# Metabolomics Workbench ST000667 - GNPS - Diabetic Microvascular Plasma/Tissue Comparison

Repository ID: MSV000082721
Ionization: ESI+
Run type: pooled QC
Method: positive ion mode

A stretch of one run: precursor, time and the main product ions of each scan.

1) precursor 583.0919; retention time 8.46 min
strong (>30%): 195.0360 371.0526 389.0637
medium (5-30%): 116.9671 329.0061 565.0801
weak (<5%): 311.0002 565.6018

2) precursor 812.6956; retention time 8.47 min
strong (>30%): 632.6312 794.6835 812.6941
medium (5-30%): 264.2676 614.6229 650.6407
weak (<5%): 282.2789 602.6201

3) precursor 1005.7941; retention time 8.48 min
strong (>30%): 988.7608 1005.7895
medium (5-30%): 282.2795 308.2953 583.5002 609.5195 748.5302
weak (<5%): 611.5150 722.5076 906.7697

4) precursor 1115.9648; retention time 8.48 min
strong (>30%): 587.5129
medium (5-30%): 59.0628 921.6986 1055.5746 1115.9724
weak (<5%): 644.6074 861.6005 1055.6124 1055.6686 1057.8341

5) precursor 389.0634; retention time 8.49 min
strong (>30%): 195.0356
medium (5-30%): 116.9685 134.9789 371.0558 389.0609
weak (<5%): 152.9904

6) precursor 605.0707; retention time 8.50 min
strong (>30%): 217.0166 264.2676 411.0421
medium (5-30%): 252.2671 282.2816 586.5851 605.0754
weak (<5%): 250.2483 574.5897 586.5980

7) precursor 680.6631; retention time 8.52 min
strong (>30%): 680.6642
medium (5-30%): 59.0636 604.6010 663.4521
weak (<5%): 264.2683 381.2988 383.3156 495.2657 551.3265 607.3932

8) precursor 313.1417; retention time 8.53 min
strong (>30%): 91.0557 149.0235 313.1454
medium (5-30%): 65.0432 205.0818 226.9913
weak (<5%): 105.0304 144.9895

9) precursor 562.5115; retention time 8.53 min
strong (>30%): 149.0615 167.0709 433.3644 489.4325
medium (5-30%): 107.0488 163.1109 205.1255 489.4087 545.4874
weak (<5%): 151.1506

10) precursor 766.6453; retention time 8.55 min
strong (>30%): 493.3874 766.6487
medium (5-30%): 467.3740 577.5167
weak (<5%): 282.2778 308.2879 361.2771 581.5436 605.5408 706.5494

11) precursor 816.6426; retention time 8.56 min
strong (>30%): 195.0356 816.6449
medium (5-30%): 184.0735 636.6507 675.6264 758.5636
weak (<5%): 116.9682 604.6179 653.6679 654.6571

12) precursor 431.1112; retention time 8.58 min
strong (>30%): 195.0360 237.0832
medium (5-30%): 116.9689 152.9894 431.1131
weak (<5%): 134.9775 305.0049

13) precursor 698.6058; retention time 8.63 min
strong (>30%): 369.3510 698.6031
medium (5-30%): 295.2276 663.5674
weak (<5%): 147.1173 161.1330 243.2083 277.2150

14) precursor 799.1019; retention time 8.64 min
strong (>30%): 217.0184 411.0461 605.0761
medium (5-30%): 59.0630 799.1034
weak (<5%): 393.0345 587.0703

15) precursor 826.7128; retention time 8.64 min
strong (>30%): 646.6451 808.6990 826.7068
medium (5-30%): 195.0366 264.2676 628.6368
weak (<5%): 252.2704 616.6272 664.6429 664.6718

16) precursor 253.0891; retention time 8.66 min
strong (>30%): 59.0634 116.9682 195.0359
medium (5-30%): 134.9781 253.0881
weak (<5%): 88.9370 114.9520 152.9884

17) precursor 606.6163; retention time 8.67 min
strong (>30%): 606.6158
medium (5-30%): 266.2841 340.3578 588.6020
weak (<5%): 218.0204 284.2938 412.0571 529.4667 604.6445 604.6765

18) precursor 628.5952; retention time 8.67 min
strong (>30%): 628.5965
medium (5-30%): 341.3067 593.5453
weak (<5%): 281.0469 327.2891 341.2652 355.0606 355.3001 371.0913 611.5615

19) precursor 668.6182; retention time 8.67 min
strong (>30%): 633.5785
medium (5-30%): 339.2891 369.3370 632.6335 650.6399
weak (<5%): 265.2518 297.2831 651.5939

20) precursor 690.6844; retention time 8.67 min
strong (>30%): 690.6788
medium (5-30%): 59.0632
weak (<5%): 337.2792 369.3292 393.3317 575.4998 632.6389 655.5658 688.3885 688.5033

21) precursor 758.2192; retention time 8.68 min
strong (>30%): 758.2195
medium (5-30%): 281.0511 341.0175 355.0704 429.0883 503.1068
weak (<5%): 221.0850 299.0616 326.9644 415.0361

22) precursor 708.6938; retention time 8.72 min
strong (>30%): 708.6949
medium (5-30%): 59.0639 667.3303
weak (<5%): 575.4833 593.5033 632.6268 650.6464 667.2341 691.4647 706.4232

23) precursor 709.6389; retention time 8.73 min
strong (>30%): 59.0629 668.2300 668.3385 709.6360
medium (5-30%): 511.3813 627.5151 649.5447 651.6494 667.3182 668.2777

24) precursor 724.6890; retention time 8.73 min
strong (>30%): 724.6890
medium (5-30%): 59.0624 369.3509 642.6453 648.6171
weak (<5%): 371.3587 658.5873 658.6204 680.5841 680.6001

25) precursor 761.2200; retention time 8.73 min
strong (>30%): 761.2155
medium (5-30%): 184.0698 281.0580 283.0353 430.0871 504.1021 505.1229
weak (<5%): 301.0617 417.0244 443.2918

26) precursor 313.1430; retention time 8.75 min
strong (>30%): 91.0566 149.0227
medium (5-30%): 105.0300 121.0278 205.0920 226.9890 269.0347

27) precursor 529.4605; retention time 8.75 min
strong (>30%): 529.4589
medium (5-30%): 161.0941 165.0519 219.1737 233.1880 235.1683 259.1647 335.1310 473.3982 487.4620

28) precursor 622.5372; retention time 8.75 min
strong (>30%): 203.1069 473.3969 529.4590 622.5400
medium (5-30%): 161.0946 219.0999 259.1661 529.5073 545.4595 546.4674

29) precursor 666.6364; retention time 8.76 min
strong (>30%): 630.6199 631.5657 648.6235
medium (5-30%): 252.2703 264.2679 282.2802 339.2888 658.6048 658.6298 666.6420

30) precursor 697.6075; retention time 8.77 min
strong (>30%): 697.6044
medium (5-30%): 59.0629 369.3492 370.3520 582.5395 680.5634
weak (<5%): 293.2132 294.2116 311.2228 312.2232
